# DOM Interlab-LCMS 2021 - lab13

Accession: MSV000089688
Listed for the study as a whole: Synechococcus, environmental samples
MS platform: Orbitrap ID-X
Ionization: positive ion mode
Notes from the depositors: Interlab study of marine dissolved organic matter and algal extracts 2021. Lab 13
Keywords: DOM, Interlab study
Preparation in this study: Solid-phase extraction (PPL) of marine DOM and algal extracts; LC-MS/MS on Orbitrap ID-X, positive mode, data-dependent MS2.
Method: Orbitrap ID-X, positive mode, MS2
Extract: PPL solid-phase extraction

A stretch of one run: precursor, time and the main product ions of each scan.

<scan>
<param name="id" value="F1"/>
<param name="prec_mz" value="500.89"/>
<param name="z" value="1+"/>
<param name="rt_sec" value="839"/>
<mz_array>483.87 482.86 460.73 459.72 433.76 404.61 403.60 401.70 348.49 347.48 313.58 291.37 244.40 171.29 170.29 153.24 135.21 125.22 109.21 107.19 95.18 83.17</mz_array>
<intensity_array>15.11 39.23 21.13 62.84 7.49 31.35 100.00 4.02 6.97 31.10 14.64 11.88 7.35 4.61 52.20 8.42 4.75 7.00 5.12 5.70 4.72 5.04</intensity_array>
</scan>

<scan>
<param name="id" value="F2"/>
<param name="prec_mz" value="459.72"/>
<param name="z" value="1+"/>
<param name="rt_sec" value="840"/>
<mz_array>459.76 459.72 429.75 404.61 403.60 348.49 347.48 319.58 291.37 173.54 109.21 95.18</mz_array>
<intensity_array>4.51 30.76 7.91 24.46 100.00 7.87 47.41 4.24 33.54 5.92 5.41 4.02</intensity_array>
</scan>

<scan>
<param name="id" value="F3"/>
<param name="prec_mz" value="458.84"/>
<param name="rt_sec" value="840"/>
<mz_array>458.81 409.74 403.60 391.71 377.68 373.68 363.69 359.65 347.48 308.60 291.37 173.54 123.24 109.21 95.18 81.15</mz_array>
<intensity_array>4.37 10.50 100.00 5.30 7.48 4.00 6.22 7.10 40.38 6.00 20.29 5.09 6.36 10.39 7.00 4.46</intensity_array>
</scan>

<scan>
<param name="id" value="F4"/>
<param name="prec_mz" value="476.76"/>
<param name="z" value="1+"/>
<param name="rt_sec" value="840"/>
<mz_array>476.81 460.73 459.72 445.77 413.54 412.53 404.61 403.60 348.49 347.48 291.37 199.33 173.54 146.85 125.22 123.24 109.21 95.18 81.15</mz_array>
<intensity_array>12.43 22.41 67.92 20.52 4.32 13.73 29.52 100.00 6.20 28.64 12.04 6.45 6.62 5.07 4.54 5.44 7.89 6.16 4.20</intensity_array>
</scan>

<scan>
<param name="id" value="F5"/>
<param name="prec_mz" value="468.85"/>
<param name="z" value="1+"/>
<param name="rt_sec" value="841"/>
<mz_array>469.09 453.79 453.75 452.82 435.78 421.75 403.72 389.69 371.66 362.13 352.71 333.07 324.05 319.58 310.08 284.46 283.46 177.29 173.55 173.54 135.25 134.22 133.22 131.13 123.24 109.21 95.18 90.15 89.15 87.13 81.15 69.94</mz_array>
<intensity_array>6.20 15.89 6.21 17.63 12.19 34.38 16.76 16.52 12.48 6.43 5.59 6.46 5.59 25.07 6.15 77.59 77.83 20.17 44.46 15.58 12.51 11.91 63.23 5.80 13.15 18.12 17.38 17.57 100.00 12.40 15.14 5.59</intensity_array>
</scan>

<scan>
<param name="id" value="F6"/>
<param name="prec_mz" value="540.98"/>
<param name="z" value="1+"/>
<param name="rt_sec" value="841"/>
<mz_array>525.95 524.94 493.88 493.84 329.53 328.53 327.53 201.35 187.32 178.29 177.29 173.55 173.54 134.22 133.22 130.22 90.15 89.15 85.19 71.16</mz_array>
<intensity_array>16.03 49.56 6.12 4.25 10.85 45.09 62.55 8.69 8.02 8.40 24.56 7.62 9.55 20.97 69.38 9.05 12.01 100.00 8.65 14.20</intensity_array>
</scan>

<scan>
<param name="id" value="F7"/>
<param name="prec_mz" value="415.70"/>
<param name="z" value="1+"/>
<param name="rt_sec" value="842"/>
<mz_array>415.70 415.68 383.64 342.08 235.44 217.41 173.54 147.26 135.25 133.23 117.15 115.19 109.21 107.19 97.20 95.18 83.17 81.15 73.14 69.14</mz_array>
<intensity_array>21.83 21.73 10.68 4.30 28.03 31.91 18.87 9.52 8.95 10.19 31.71 100.00 16.96 9.06 10.70 15.28 13.72 16.59 13.33 12.38</intensity_array>
</scan>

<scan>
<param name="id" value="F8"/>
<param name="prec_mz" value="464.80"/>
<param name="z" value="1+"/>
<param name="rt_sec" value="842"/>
<mz_array>464.85 464.80 464.77 447.79 433.76 429.76 416.70 415.73 415.70 398.88 383.64 372.08 287.72 249.43 235.44 217.41 165.29 146.86 146.85 146.85 146.83 133.23 123.24 121.22 115.19 109.21 97.20 95.88 95.18 89.15 83.17 81.15 79.94 71.97 69.14</mz_array>
<intensity_array>59.03 72.95 12.31 9.04 18.63 24.96 36.40 9.14 100.00 9.23 18.21 7.77 9.91 12.62 24.22 19.70 14.15 7.17 12.20 15.20 9.88 13.40 14.40 17.21 55.96 26.59 13.85 7.31 14.01 21.62 17.66 17.77 8.03 6.71 16.21</intensity_array>
</scan>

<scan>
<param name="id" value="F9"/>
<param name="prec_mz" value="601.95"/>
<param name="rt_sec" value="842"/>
<mz_array>602.16 602.07 602.01 601.96 561.08 416.67 415.67 313.58 270.39 269.38 189.24 177.29 173.54 161.26 136.18 135.18 134.22 133.22 107.19 95.18 89.15 83.17</mz_array>
<intensity_array>5.81 7.46 5.66 13.45 7.15 13.10 12.78 4.32 4.00 6.11 24.95 7.53 36.55 4.60 6.73 100.00 5.31 22.16 4.34 5.33 24.62 5.91</intensity_array>
</scan>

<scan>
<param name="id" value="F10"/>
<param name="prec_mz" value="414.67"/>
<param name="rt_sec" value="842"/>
<mz_array>414.74 414.67 368.65 365.67 347.64 308.60 245.94 235.44 234.23 232.02 217.41 146.87 146.86 146.85 146.84 141.09 135.25 133.23 121.22 119.20 117.15 115.19 109.21 97.20 95.18 83.17 81.15 80.11 73.14 69.14</mz_array>
<intensity_array>20.70 100.00 6.18 8.15 19.96 50.39 6.14 12.17 7.31 5.85 21.98 6.73 6.13 8.61 8.98 5.94 10.85 12.47 14.23 13.31 10.28 49.29 14.44 12.57 21.47 11.62 14.23 6.79 13.62 12.16</intensity_array>
</scan>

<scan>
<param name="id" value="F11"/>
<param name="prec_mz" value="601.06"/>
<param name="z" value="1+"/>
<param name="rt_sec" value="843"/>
<mz_array>496.65 471.68 454.16 417.67 416.67 415.67 321.47 269.38 234.08 193.23 190.25 189.24 177.29 173.55 173.54 161.26 136.18 135.25 135.18 134.22 133.22 121.22 109.21 97.20 95.90 95.18 90.89 89.15 81.15</mz_array>
<intensity_array>5.74 10.22 6.76 6.52 28.74 13.29 17.27 8.21 5.77 6.54 13.72 83.59 16.83 20.24 33.03 13.10 6.79 7.93 100.00 11.02 42.48 7.20 12.55 9.53 6.42 11.55 5.45 38.11 10.66</intensity_array>
</scan>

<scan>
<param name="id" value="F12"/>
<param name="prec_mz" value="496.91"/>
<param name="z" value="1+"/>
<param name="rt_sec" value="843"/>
<mz_array>481.88 480.87 449.77 448.79 285.46 284.46 283.46 195.32 178.29 177.29 173.54 134.22 133.22 130.22 109.21 97.20 90.15 89.15 85.19 71.16</mz_array>
<intensity_array>16.42 60.60 4.07 4.54 9.54 52.20 75.59 5.93 6.98 22.39 10.80 19.13 72.61 10.49 5.00 5.29 18.55 100.00 7.68 9.83</intensity_array>
</scan>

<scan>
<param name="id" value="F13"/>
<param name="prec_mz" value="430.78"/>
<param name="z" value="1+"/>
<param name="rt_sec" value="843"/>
<mz_array>430.82 430.75 413.74 382.68 381.68 368.65 367.65 363.65 353.66 350.63 349.62 331.59 322.60 321.60 311.60 269.44 229.37 173.55 173.54 127.20 123.24 109.21 95.18 82.06</mz_array>
<intensity_array>8.64 10.84 10.73 9.09 43.92 11.28 65.58 21.40 15.58 19.30 100.00 37.74 16.77 31.37 19.76 21.96 27.91 18.01 29.17 15.93 16.36 20.03 23.86 5.82</intensity_array>
</scan>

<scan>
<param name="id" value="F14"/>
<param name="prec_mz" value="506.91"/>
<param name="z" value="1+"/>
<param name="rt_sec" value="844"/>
<mz_array>506.89 506.85 471.81 345.57 315.55 277.49 272.46 271.46 257.43 235.44 173.54 149.28 146.85 133.23 123.24 121.22 113.17 95.18 81.15 69.14</mz_array>
<intensity_array>20.67 5.64 4.34 12.23 9.63 4.50 19.27 100.00 6.62 5.99 4.43 6.56 6.38 5.27 5.01 6.00 4.51 5.31 5.15 4.78</intensity_array>
</scan>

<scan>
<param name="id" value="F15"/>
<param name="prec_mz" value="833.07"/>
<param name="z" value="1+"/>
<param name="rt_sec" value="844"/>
<mz_array>544.46 501.07 415.45 373.45 368.36 360.39 359.38 356.42 355.42 332.98 300.36 299.36 295.97 285.29 263.05 240.33 239.33 235.01 227.10 225.27 222.29 217.02 190.26 189.31 173.54 167.22 149.19 114.19 91.15</mz_array>
<intensity_array>7.18 7.84 19.84 13.24 6.84 8.34 23.83 42.63 100.00 7.28 21.09 72.46 6.68 19.09 6.49 8.07 58.94 6.09 5.91 19.63 6.43 6.84 9.53 5.79 39.14 22.89 10.34 10.44 4.46</intensity_array>
</scan>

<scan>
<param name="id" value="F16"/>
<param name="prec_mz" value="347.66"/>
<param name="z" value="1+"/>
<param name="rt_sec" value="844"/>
<mz_array>347.64 307.59 306.58 191.78 173.55 173.54 166.88 160.03 153.79 151.25 148.05 135.25 133.22 124.20 119.04 113.17 110.17 89.15 85.19 77.89 71.16 69.14</mz_array>
<intensity_array>8.62 10.14 65.77 4.77 6.30 19.81 4.24 4.66 4.98 56.20 4.23 4.89 18.68 7.77 4.09 4.95 19.19 100.00 26.05 4.72 38.67 5.20</intensity_array>
</scan>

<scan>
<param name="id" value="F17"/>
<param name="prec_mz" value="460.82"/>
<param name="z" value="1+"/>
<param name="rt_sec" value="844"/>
<mz_array>444.78 443.78 430.75 429.75 393.73 383.70 379.66 361.67 273.48 259.45 245.42 231.39 217.36 203.33 181.34 177.34 163.31 153.28 149.28 139.25 135.25 121.22 81.15 69.14</mz_array>
<intensity_array>7.24 21.72 22.69 77.29 13.48 9.22 11.79 8.89 65.97 77.59 46.88 100.00 86.47 35.18 16.17 19.30 19.75 28.91 19.64 35.16 29.76 36.72 18.14 15.56</intensity_array>
</scan>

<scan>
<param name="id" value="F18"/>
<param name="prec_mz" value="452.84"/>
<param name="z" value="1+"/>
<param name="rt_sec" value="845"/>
<mz_array>437.81 436.80 286.57 241.39 240.39 239.39 195.32 178.29 177.29 173.54 151.25 134.22 133.22 97.20 90.15 89.15 85.19 71.16</mz_array>
<intensity_array>12.65 93.16 4.90 6.11 39.16 71.48 4.28 4.85 13.56 5.93 7.09 17.18 58.98 5.07 15.71 100.00 11.54 15.59</intensity_array>
</scan>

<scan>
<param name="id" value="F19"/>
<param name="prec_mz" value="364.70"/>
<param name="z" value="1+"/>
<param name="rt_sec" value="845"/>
<mz_array>348.66 347.66 152.25 151.25 133.22 130.22 107.18 89.15 85.19 71.16</mz_array>
<intensity_array>7.10 31.05 5.89 97.56 23.95 4.12 4.64 100.00 13.85 23.51</intensity_array>
</scan>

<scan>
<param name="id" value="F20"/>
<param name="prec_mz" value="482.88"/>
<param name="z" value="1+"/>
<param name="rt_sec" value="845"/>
<mz_array>482.88 465.84 429.76 284.46 283.46 177.29 173.54 133.22 130.22 89.15</mz_array>
<intensity_array>4.04 5.91 4.06 14.71 100.00 16.38 4.61 47.71 7.11 63.48</intensity_array>
</scan>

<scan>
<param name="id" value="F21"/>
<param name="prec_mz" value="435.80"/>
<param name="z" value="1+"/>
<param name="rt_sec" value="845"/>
<mz_array>435.80 435.77 435.74 415.34 413.16 391.73 382.22 317.31 255.49 239.39 228.02 217.01 195.32 193.81 177.29 173.54 151.25 142.08 140.94 134.15 133.22 109.21 101.16 97.20 94.91 89.15 87.13 85.19 83.17 73.14 71.16</mz_array>
<intensity_array>22.31 5.53 49.61 4.77 5.16 11.91 5.63 4.61 6.62 40.65 4.89 4.67 16.53 4.88 17.82 27.69 9.01 5.75 5.22 5.95 67.14 9.72 12.19 8.26 4.52 100.00 13.93 14.18 8.46 7.71 31.15</intensity_array>
</scan>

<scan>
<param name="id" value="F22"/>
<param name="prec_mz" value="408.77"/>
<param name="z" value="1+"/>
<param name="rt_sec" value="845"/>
<mz_array>392.73 391.73 285.56 196.32 195.32 177.29 151.25 133.22 130.22 107.18 89.15 85.19 71.16</mz_array>
<intensity_array>20.87 92.82 4.59 7.67 100.00 13.27 7.98 53.86 11.67 8.03 99.80 14.28 20.13</intensity_array>
</scan>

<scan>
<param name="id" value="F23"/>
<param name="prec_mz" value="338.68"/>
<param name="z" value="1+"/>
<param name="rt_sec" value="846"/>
<mz_array>338.68 321.63 303.61 135.25 121.22 114.20 111.23 111.19 109.21 100.17 97.20 95.18 85.19 83.17 81.15 71.16 69.14</mz_array>
<intensity_array>100.00 32.50 20.48 14.95 10.28 8.81 10.17 7.34 10.77 9.67 23.50 16.36 8.53 28.66 15.76 13.83 24.22</intensity_array>
</scan>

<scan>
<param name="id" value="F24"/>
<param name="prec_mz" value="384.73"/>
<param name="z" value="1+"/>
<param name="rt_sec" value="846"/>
<mz_array>339.68 338.68 322.64 321.63 303.61 149.28 135.25 121.22 114.20 111.23 109.21 97.20 95.18 83.17 81.15 71.16 69.14</mz_array>
<intensity_array>25.12 100.00 4.11 21.78 12.17 5.42 7.16 5.22 4.95 7.04 5.83 14.43 8.65 12.85 6.69 6.21 11.40</intensity_array>
</scan>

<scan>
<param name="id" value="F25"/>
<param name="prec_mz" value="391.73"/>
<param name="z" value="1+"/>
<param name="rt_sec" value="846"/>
<mz_array>391.73 227.43 196.32 195.32 177.29 173.54 151.25 149.17 133.22 130.22 107.18 97.20 89.15 87.13 85.19 83.17 73.14 71.16</mz_array>
<intensity_array>16.35 4.97 4.49 55.66 12.21 11.44 8.19 10.37 46.29 10.38 7.40 4.61 100.00 4.17 15.66 4.21 5.60 28.39</intensity_array>
</scan>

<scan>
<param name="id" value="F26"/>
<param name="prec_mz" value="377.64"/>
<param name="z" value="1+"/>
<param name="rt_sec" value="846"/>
<mz_array>377.74 377.64 359.71 345.62 345.59 262.45 261.44 195.32 191.30 173.54 151.25 133.22 89.15 85.15 73.10</mz_array>
<intensity_array>4.56 13.05 5.49 4.13 8.73 12.90 100.00 25.59 4.90 7.98 13.33 13.85 32.23 16.05 5.98</intensity_array>
</scan>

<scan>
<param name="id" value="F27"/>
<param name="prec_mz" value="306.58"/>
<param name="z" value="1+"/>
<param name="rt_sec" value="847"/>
<mz_array>306.58 173.55 173.54 132.89 124.20 110.17 71.16</mz_array>
<intensity_array>100.00 2.32 4.04 1.52 18.44 36.79 2.27</intensity_array>
</scan>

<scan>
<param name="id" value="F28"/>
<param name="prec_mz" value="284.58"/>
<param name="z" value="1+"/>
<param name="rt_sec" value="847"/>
<mz_array>284.61 284.58 173.54 89.15 88.75 80.36 71.22 68.21</mz_array>
<intensity_array>7.39 100.00 27.98 9.28 6.37 5.51 6.49 5.98</intensity_array>
</scan>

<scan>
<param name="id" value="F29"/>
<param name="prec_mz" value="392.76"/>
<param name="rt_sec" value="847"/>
<mz_array>361.67 361.66 361.63 333.61 311.43 305.55 249.81 227.43 198.24 195.32 181.96 173.55 151.25 149.17 146.85 146.83 143.08 137.27 133.22 95.18 90.15 89.15 87.13 81.15 79.01 71.16</mz_array>
<intensity_array>9.93 6.50 100.00 45.65 50.49 68.02 5.26 12.57 4.03 21.06 4.46 10.02 13.61 5.80 7.54 5.93 8.57 6.29 18.90 11.32 10.36 39.65 21.34 6.90 4.35 10.28</intensity_array>
</scan>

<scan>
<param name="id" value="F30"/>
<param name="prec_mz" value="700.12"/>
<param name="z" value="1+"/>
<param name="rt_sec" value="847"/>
<mz_array>700.29 700.13 700.06 700.02 699.99 498.81 497.81 444.64 443.63 429.73 313.59 225.33 173.54 146.17 111.23 105.11 97.20 85.19 85.11 83.17</mz_array>
<intensity_array>2.96 100.00 1.83 1.54 0.90 5.71 17.93 1.29 7.33 2.20 1.58 1.34 1.24 0.83 1.22 11.42 1.68 2.02 0.80 1.17</intensity_array>
</scan>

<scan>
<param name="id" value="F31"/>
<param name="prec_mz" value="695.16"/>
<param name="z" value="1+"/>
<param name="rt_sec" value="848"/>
<mz_array>498.88 497.88 314.59 313.58 260.42 259.41 227.35 203.33 189.30 171.27 125.22 97.20</mz_array>
<intensity_array>25.22 56.35 21.69 100.00 9.11 56.88 6.77 9.93 5.23 4.30 9.47 5.08</intensity_array>
</scan>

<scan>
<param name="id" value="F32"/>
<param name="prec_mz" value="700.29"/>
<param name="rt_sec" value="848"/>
<mz_array>700.29 700.13 498.81 497.81 444.64 443.63 430.74 429.73 357.64 313.59 225.33 173.55 173.54 146.17 111.23 105.11 97.20 85.19 83.17</mz_array>
<intensity_array>11.98 100.00 20.19 26.17 5.54 11.43 2.73 8.60 3.56 3.17 2.64 3.36 1.96 2.76 3.32 47.00 6.16 7.53 4.27</intensity_array>
</scan>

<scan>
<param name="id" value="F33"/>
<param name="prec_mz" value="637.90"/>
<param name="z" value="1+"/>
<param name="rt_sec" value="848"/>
<mz_array>638.03 637.90 593.86 579.83 578.82 577.82 565.84 551.81 550.80 535.80 534.79 533.78 507.77 506.77 503.74 502.73 501.73 492.70 491.73 491.69 478.71 477.70 447.70 173.55 109.21</mz_array>
<intensity_array>5.80 100.00 4.80 25.17 4.73 9.91 5.30 28.56 61.28 5.60 4.46 6.53 3.42 5.56 11.61 5.19 4.16 10.33 2.49 27.34 2.54 6.54 2.95 9.52 2.61</intensity_array>
</scan>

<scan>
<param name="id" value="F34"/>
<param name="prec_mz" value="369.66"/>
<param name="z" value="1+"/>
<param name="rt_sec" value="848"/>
<mz_array>369.79 369.75 369.71 369.66 369.61 324.65 310.62 309.63 308.60 212.17 199.10 173.54 168.27 167.62 165.25 155.19 146.85 146.84 109.21 103.19 86.15 85.16 82.81 81.15 71.85</mz_array>
<intensity_array>24.90 2.09 7.58 100.00 2.69 5.59 7.52 6.36 2.32 1.82 1.62 3.38 1.53 1.63 1.69 1.51 2.77 2.22 1.61 20.43 36.16 8.98 1.74 1.49 1.55</intensity_array>
</scan>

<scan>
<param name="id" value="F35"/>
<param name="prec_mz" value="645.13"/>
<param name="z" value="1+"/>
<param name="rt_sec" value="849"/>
<mz_array>645.13 645.07 628.09 460.74 459.74 433.35 415.67 376.44 326.33 219.00 199.20 177.29 177.08 173.55 173.54 164.73 149.28 135.25 133.22 126.00 123.24 121.22 121.11 109.21 106.41 99.08 95.18 89.15 87.13 81.15</mz_array>
<intensity_array>40.04 7.22 6.78 16.81 61.96 5.38 10.73 4.42 4.31 4.87 4.64 30.44 4.57 32.50 11.18 4.49 4.81 6.26 90.33 5.70 5.75 5.23 4.35 9.12 4.06 11.40 8.01 100.00 9.32 6.99</intensity_array>
</scan>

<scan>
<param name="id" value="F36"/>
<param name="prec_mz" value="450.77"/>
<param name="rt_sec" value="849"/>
<mz_array>450.81 450.77 402.67 401.70 401.67 369.61 337.55 295.56 264.50 263.50 246.47 245.47 173.55 163.31 121.22 109.21 97.20 95.18 83.17 81.15 69.14</mz_array>
<intensity_array>4.66 16.71 11.71 5.23 54.69 11.49 11.85 64.36 16.56 100.00 10.53 57.52 11.42 10.38 10.44 15.93 18.79 16.15 18.27 17.37 12.84</intensity_array>
</scan>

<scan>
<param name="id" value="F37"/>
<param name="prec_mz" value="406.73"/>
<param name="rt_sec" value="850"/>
<mz_array>406.73 406.71 375.66 365.65 361.69 360.68 357.63 347.64 340.72 314.74 239.39 195.32 173.54 142.03 133.23 133.22 123.24 120.59 113.58 97.16 89.15 81.15 69.14 68.97</mz_array>
<intensity_array>100.00 4.57 23.63 5.20 12.38 48.63 6.29 8.62 3.98 3.94 3.99 5.46 27.05 3.86 3.88 3.50 5.78 3.56 3.45 4.82 10.11 5.18 4.09 3.34</intensity_array>
</scan>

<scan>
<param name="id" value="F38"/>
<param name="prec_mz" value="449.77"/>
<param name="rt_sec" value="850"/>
<mz_array>449.80 449.77 422.16 401.67 337.55 295.56 263.50 245.47 147.26 146.86 146.85 146.84 141.27 124.99 123.24 121.22 109.21 97.20 95.18 89.15 83.17 81.15 80.95 71.16 69.14</mz_array>
<intensity_array>6.16 100.00 4.37 44.36 11.90 41.80 77.44 41.21 13.71 4.77 6.46 4.78 8.75 4.46 17.88 9.60 12.67 13.99 17.20 9.68 13.73 13.93 4.17 10.70 14.28</intensity_array>
</scan>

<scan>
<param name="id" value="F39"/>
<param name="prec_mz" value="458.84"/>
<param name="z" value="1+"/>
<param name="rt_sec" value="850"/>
<mz_array>458.81 441.80 410.74 409.74 395.71 392.71 391.71 381.71 378.69 377.68 373.68 364.69 363.69 360.66 359.65 349.66 331.63 308.60 271.50 229.41 215.38 173.55 137.27 135.25 123.24 121.22 109.21 97.20 95.18 83.17 81.15 69.14</mz_array>
<intensity_array>12.73 21.14 23.85 100.00 10.60 9.28 35.23 11.27 7.89 44.75 18.03 13.23 49.61 11.55 52.00 19.47 15.21 31.05 14.53 24.22 60.16 19.67 15.25 18.09 19.76 26.17 40.06 20.79 45.21 32.20 31.32 17.40</intensity_array>
</scan>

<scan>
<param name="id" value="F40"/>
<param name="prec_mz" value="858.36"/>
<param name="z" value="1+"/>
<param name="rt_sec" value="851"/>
<mz_array>842.35 634.12 633.12 632.12 616.11 486.65 424.29 381.56 320.54 319.54 178.03 173.55 173.54 171.31 128.07 123.30 122.43 114.54 109.56 104.45 104.34 102.93 102.60 93.78 93.67</mz_array>
<intensity_array>56.05 43.16 75.20 47.51 81.25 10.85 11.31 11.49 16.83 18.19 9.26 100.00 44.29 14.59 7.59 9.68 7.48 7.18 9.14 6.54 7.77 6.95 6.36 6.89 5.45</intensity_array>
</scan>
